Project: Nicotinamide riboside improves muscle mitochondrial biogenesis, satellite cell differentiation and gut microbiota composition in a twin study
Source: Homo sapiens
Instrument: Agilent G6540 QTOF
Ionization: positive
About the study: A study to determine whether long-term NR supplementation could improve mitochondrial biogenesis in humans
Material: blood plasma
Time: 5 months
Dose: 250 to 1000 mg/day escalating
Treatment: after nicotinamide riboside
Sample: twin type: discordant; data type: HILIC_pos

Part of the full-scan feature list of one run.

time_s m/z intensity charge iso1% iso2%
251 62.060 4.7e2 - - -
251 339.345 1.3e3 - - -
251 158.154 7.6e2 - - -
251 222.113 5.8e2 - - -
251 175.144 5.6e2 - - -
251 181.133 4.3e2 - - -
252 157.133 6.7e2 - - -
252 364.306 5.0e2 - - -
252 354.338 4.5e2 - - -
252 90.935 4.1e2 - - -
252 396.354 4.0e2 - - -
252 251.156 3.9e2 - - -
252 628.501 5.8e2 - - -
252 89.060 3.9e2 - - -
253 84.081 1.5e3 - - -
253 679.512 9.1e2 1 49 -
253 174.125 7.1e2 - - -
253 440.379 4.9e2 - - -
253 180.050 4.3e2 - - -
254 193.143 6.8e2 - - -
254 829.535 6.3e2 - - -
254 408.184 6.1e2 - - -
254 565.566 5.7e2 - - -
254 392.291 5.2e2 - - -
254 213.196 4.8e2 - - -
254 214.182 4.3e2 - - -
254 538.539 4.2e2 - - -
254 149.060 1.8e3 - - -
254 103.054 1.1e3 - - -
254 246.109 9.7e2 - - -
254 168.123 9.6e2 - - -
254 258.108 9.2e2 - - -
254 496.340 6.8e2 - - -
254 210.050 6.1e2 - - -
254 155.118 5.8e2 - - -
254 529.224 5.1e2 - - -
254 458.184 4.1e2 - - -
255 131.049 1.6e3 - - -
255 212.144 1.1e3 - - -
255 105.954 9.6e2 - - -
255 143.118 9.4e2 - - -
255 372.273 6.0e2 - - -
255 283.172 4.0e2 - - -
255 336.316 8.7e2 - - -
255 378.325 6.4e2 - - -
255 208.133 6.2e2 - - -
255 197.129 5.6e2 - - -
255 211.144 5.1e2 - - -
255 171.150 4.9e2 - - -
255 272.231 4.4e2 - - -
255 402.095 4.2e2 - - -
256 425.364 6.3e2 - - -
256 196.143 5.7e2 - - -
256 157.170 5.0e2 - - -
256 309.298 4.6e2 - - -
257 227.153 5.2e2 - - -
257 202.181 4.1e2 - - -
257 394.166 5.0e2 - - -
258 142.097 7.3e2 - - -
258 210.162 7.3e2 - - -
258 266.105 6.2e2 - - -
258 154.084 5.3e2 - - -
258 209.163 5.1e2 - - -
258 185.165 4.2e2 - - -
258 385.351 4.0e2 - - -
258 408.181 9.1e2 - - -
258 312.156 8.9e2 - - -
258 794.547 8.5e2 1 62 -
258 394.162 7.5e2 - - -
258 243.134 7.2e2 - - -
258 364.142 7.1e2 - - -
258 224.129 6.7e2 - - -
258 495.234 6.4e2 - - -
258 435.180 4.6e2 - - -
259 337.143 2.0e3 - - -
259 172.098 1.1e3 - - -
259 174.123 4.0e2 - - -
259 234.221 4.0e2 - - -
259 283.176 3.9e2 - - -
260 351.331 8.2e2 - - -
260 266.221 8.2e2 - - -
260 658.510 7.9e2 - - -
260 223.217 5.0e2 - - -
260 111.091 4.4e2 - - -
260 424.200 4.3e2 - - -
260 325.198 4.2e2 - - -
260 192.139 2.0e3 - - -
260 469.435 7.3e2 - - -
260 402.098 6.0e2 - - -
260 281.114 5.5e2 - - -
260 484.411 4.4e2 - - -
260 454.374 4.4e2 - - -
260 457.158 4.0e2 - - -
261 249.061 1.7e3 1 20 -
261 227.080 1.2e3 - - -
261 375.098 1.0e3 - - -
261 115.054 9.9e2 - - -
261 160.076 7.8e2 - - -
261 520.059 6.1e2 - - -
261 568.233 5.1e2 - - -
261 155.082 4.3e2 - - -
262 143.073 2.1e3 - - -
262 130.065 2.0e3 1 16 -
262 170.060 1.3e3 - - -
262 142.065 1.3e3 - - -
262 666.187 1.0e3 - - -
262 218.092 9.1e2 - - -
262 702.165 8.6e2 - - -
262 432.119 7.8e2 - - -
262 346.071 7.5e2 - - -
262 688.170 6.9e2 - - -
262 867.544 6.7e2 - - -
262 446.135 6.1e2 - - -
262 136.075 4.9e2 - - -
262 659.512 4.8e2 - - -
262 128.082 4.8e2 - - -
262 114.091 4.4e2 - - -
262 475.134 4.2e2 - - -
262 192.066 1.8e3 - - -
262 249.136 1.1e3 - - -
262 117.057 1.1e3 - - -
262 129.102 9.8e2 - - -
262 251.184 8.2e2 - - -
262 196.023 7.4e2 - - -
262 237.170 6.5e2 - - -
262 541.233 6.4e2 - - -
262 174.125 5.1e2 - - -
262 430.163 4.8e2 - - -
263 176.129 2.1e3 - - -
263 115.086 1.2e3 - - -
263 300.202 6.4e2 - - -
263 171.148 5.4e2 - - -
264 72.080 9.9e2 - - -
264 359.124 8.7e2 - - -
265 226.179 7.8e2 - - -
265 428.382 5.8e2 - - -
265 365.344 4.2e2 - - -
265 150.112 4.2e2 - - -
265 227.173 1.2e3 - - -
265 409.371 6.9e2 - - -
265 295.211 5.9e2 - - -
265 141.102 5.5e2 - - -
265 256.176 5.1e2 - - -
265 170.128 4.5e2 - - -
265 440.384 4.3e2 - - -
265 672.524 3.8e2 - - -
266 175.108 1.1e3 - - -
266 203.065 5.6e2 - - -
266 333.298 5.0e2 - - -
266 396.355 3.9e2 - - -
266 223.154 7.1e2 - - -
266 156.113 6.7e2 - - -
266 528.438 3.8e2 - - -
267 203.062 6.4e2 - - -
267 469.392 5.8e2 - - -
267 115.058 4.8e2 - - -
268 272.234 7.6e2 - - -
268 351.327 7.0e2 - - -
268 285.299 5.6e2 - - -
268 251.153 4.9e2 - - -
268 372.275 3.9e2 - - -
268 114.056 1.2e3 - - -
268 382.379 8.7e2 - - -
268 199.131 8.4e2 - - -
268 601.471 4.9e2 - - -
268 107.072 4.0e2 - - -
269 628.498 7.2e2 - - -
269 234.221 7.0e2 - - -
269 195.184 4.3e2 - - -
269 378.332 3.9e2 - - -
269 263.139 1.5e3 - - -
269 146.080 5.6e2 - - -
269 181.135 4.5e2 - - -
269 59.060 3.7e2 - - -
270 226.159 1.1e3 - - -
270 90.935 5.1e2 - - -
271 202.119 1.5e3 - - -
271 243.289 8.0e2 - - -
271 428.384 4.6e2 - - -
271 162.112 4.1e2 - - -
271 131.163 3.9e2 - - -
271 239.148 8.2e2 - - -
271 311.314 8.0e2 - - -
271 257.222 4.6e2 - - -
272 266.224 5.5e2 - - -
272 196.145 4.5e2 - - -
272 424.201 4.2e2 - - -
272 160.037 4.0e2 - - -
273 469.437 8.8e2 - - -
273 527.435 7.5e2 - - -
273 794.551 6.5e2 1 68 -
273 644.494 6.2e2 - - -
273 237.234 4.7e2 - - -
273 644.399 9.1e2 - - -
273 208.133 6.0e2 - - -
273 309.228 5.0e2 - - -
273 312.159 4.8e2 - - -
273 386.125 4.7e2 - - -
273 522.379 3.9e2 - - -
274 197.131 4.7e2 - - -
274 338.145 3.9e2 - - -
274 180.049 6.1e2 - - -
274 209.139 5.6e2 - - -
275 103.955 1.7e3 - - -
275 391.284 1.6e3 - - -
275 203.064 4.9e2 - - -
275 280.236 3.9e2 - - -
276 211.143 4.6e2 - - -
276 283.173 4.2e2 - - -
276 224.128 1.5e3 - - -
276 195.185 5.7e2 - - -
276 513.418 4.8e2 - - -
276 538.539 4.0e2 - - -
276 256.175 3.8e2 - - -
277 382.379 1.1e3 - - -
277 257.221 6.6e2 - - -
277 679.509 6.4e2 - - -
277 226.180 5.7e2 - - -
277 708.496 5.4e2 - - -
277 430.160 5.1e2 - - -
277 312.359 5.0e2 - - -
277 170.130 4.1e2 - - -
277 130.050 6.6e2 - - -
277 702.530 6.3e2 - - -
277 615.488 6.2e2 - - -
277 309.225 4.7e2 - - -
277 208.137 4.1e2 - - -
277 282.277 4.0e2 - - -
278 174.125 5.2e2 - - -
278 472.375 3.9e2 - - -
279 237.168 5.5e2 - - -
279 358.092 5.1e2 - - -
279 435.321 4.6e2 - - -
279 116.070 3.8e2 - - -
279 158.067 1.4e3 - - -
279 223.155 5.8e2 - - -
279 111.055 4.4e2 - - -
279 300.201 3.9e2 - - -
280 425.369 4.4e2 - - -
280 266.224 4.1e2 - - -
280 336.310 8.0e2 - - -
280 80.948 6.9e2 - - -
280 111.091 4.8e2 - - -
280 141.101 3.8e2 - - -
281 250.178 9.1e2 - - -
282 413.264 7.1e2 - - -
282 1179.275 6.0e2 - - -
282 1485.215 5.4e2 - - -
283 304.102 1.6e3 - - -
283 559.518 6.7e2 1 51 -
283 1315.252 5.7e2 - - -
283 1519.210 5.5e2 - - -
283 369.295 4.2e2 - - -
284 132.003 2.1e3 - - -
284 217.105 1.3e3 - - -
284 736.859 7.7e2 - - -
284 429.319 7.5e2 - - -
284 487.360 7.0e2 - - -
284 1417.233 5.8e2 - - -
284 65.605 4.6e2 - - -
284 872.833 9.3e2 - - -
284 1111.792 8.8e2 - - -
284 1451.221 6.1e2 - - -
285 804.844 6.6e2 - - -
285 531.387 5.5e2 - - -
285 1009.305 5.1e2 - - -
285 941.329 3.7e2 - - -
285 1076.793 1.2e3 - - -
285 443.335 1.1e3 1 44 -
285 355.281 8.0e2 - - -
285 77.246 3.8e2 - - -
286 140.069 1.7e3 - - -
286 413.324 7.5e2 - - -
286 1077.294 6.4e2 - - -
286 54.922 6.0e2 - - -
286 1587.199 5.9e2 2 122 -
286 317.195 5.1e2 - - -
286 1112.794 4.3e2 - - -
287 1416.732 1.3e3 - - -
287 1212.766 1.2e3 - - -
287 1348.744 1.2e3 - - -
287 1552.705 9.6e2 1 39 -
287 1484.718 8.6e2 - - -
287 385.292 7.7e2 - - -
287 457.351 7.4e2 - - -
287 1349.243 6.5e2 - - -
287 1145.282 6.5e2 - - -
287 1383.243 6.2e2 - - -
287 772.855 5.7e2 - - -
287 1281.259 4.9e2 - - -
287 450.317 4.8e2 - - -
287 1144.781 1.7e3 1 23 -
287 1280.757 1.2e3 - - -
287 1553.214 5.5e2 - - -
287 975.315 4.2e2 2 186 -
287 907.324 4.1e2 - - -
287 976.818 4.0e2 - - -
287 106.045 3.8e2 - - -
288 940.819 1.2e3 - - -
288 1008.806 1.2e3 1 29 -
288 1043.300 7.5e2 2 138 -
288 273.169 5.6e2 - - -
288 261.130 4.5e2 - - -
288 941.316 5.0e2 - - -
289 173.079 1.7e3 - - -
289 948.811 6.0e2 - - -
289 1084.785 3.9e2 - - -
290 210.161 7.7e2 - - -
290 125.032 7.6e2 - - -
290 141.068 5.9e2 - - -
290 1304.717 5.1e2 - - -
290 880.820 4.3e2 - - -
290 1105.769 4.2e2 - - -
290 156.114 3.9e2 - - -
290 1100.755 6.8e2 - - -
290 195.185 5.1e2 - - -
290 1236.732 4.6e2 - - -
290 138.055 4.4e2 - - -
290 702.536 4.3e2 - - -
290 391.336 3.9e2 - - -
290 469.394 3.9e2 - - -
291 526.431 2.0e3 - - -
291 512.415 1.4e3 - - -
291 608.876 1.1e3 - - -
291 624.849 9.3e2 - - -
291 1016.797 7.0e2 - - -
291 255.097 6.8e2 - - -
291 215.127 6.7e2 - - -
291 483.409 6.4e2 - - -
291 964.781 6.0e2 - - -
291 1372.702 5.7e2 - - -
291 1220.761 4.4e2 - - -
291 123.054 4.3e2 - - -
291 1288.754 4.3e2 - - -
291 126.105 3.8e2 - - -
291 701.410 3.8e2 - - -
291 1440.688 3.7e2 - - -
291 142.097 9.9e2 - - -
291 896.796 9.8e2 - - -
291 828.808 8.9e2 - - -
291 692.833 8.2e2 - - -
291 760.821 7.9e2 - - -
291 1032.771 6.6e2 - - -
291 227.155 5.8e2 - - -
291 259.152 5.3e2 - - -
291 626.850 4.3e2 - - -
291 898.795 4.1e2 - - -
292 570.457 1.4e3 - - -
292 352.898 1.2e3 - - -
292 1168.750 7.0e2 - - -
292 227.175 5.1e2 - - -
293 614.484 9.6e2 - - -
293 129.102 7.1e2 - - -
293 226.162 6.5e2 - - -
293 104.053 6.3e2 - - -
293 601.949 5.9e2 - - -
293 381.342 4.4e2 - - -
293 194.023 1.4e3 - - -
293 250.177 1.1e3 - - -
293 329.997 9.8e2 - - -
293 533.960 9.6e2 - - -
293 133.032 8.1e2 - - -
293 669.935 6.0e2 - - -
293 450.322 5.5e2 - - -
293 242.223 5.5e2 - - -
293 414.270 5.3e2 - - -
293 644.495 4.5e2 - - -
293 558.856 3.7e2 - - -
294 144.102 9.2e2 - - -
294 360.323 9.0e2 - - -
294 465.972 6.9e2 - - -
294 198.052 6.6e2 - - -
294 685.435 5.5e2 - - -
294 587.550 5.0e2 - - -
294 333.300 4.9e2 - - -
294 312.363 4.6e2 - - -
294 363.306 4.6e2 - - -
294 443.330 4.4e2 - - -
294 805.910 4.3e2 - - -
294 204.122 4.0e2 - - -
294 924.016 3.9e2 - - -
295 420.885 1.0e3 - - -
295 237.168 7.0e2 - - -
295 676.864 4.7e2 - - -
295 490.868 4.5e2 - - -
295 626.844 4.2e2 - - -
295 557.446 3.7e2 - - -
295 216.923 2.0e3 - - -
295 540.888 9.0e2 - - -
295 243.287 6.5e2 - - -
295 311.254 4.9e2 - - -
295 90.935 4.7e2 - - -
296 488.872 1.0e3 - - -
296 556.858 1.0e3 - - -
296 364.343 8.1e2 1 37 -
296 308.295 7.6e2 1 35 -
296 145.985 5.3e2 - - -
296 111.091 4.7e2 - - -
296 708.491 3.8e2 - - -
297 413.267 1.4e3 - - -
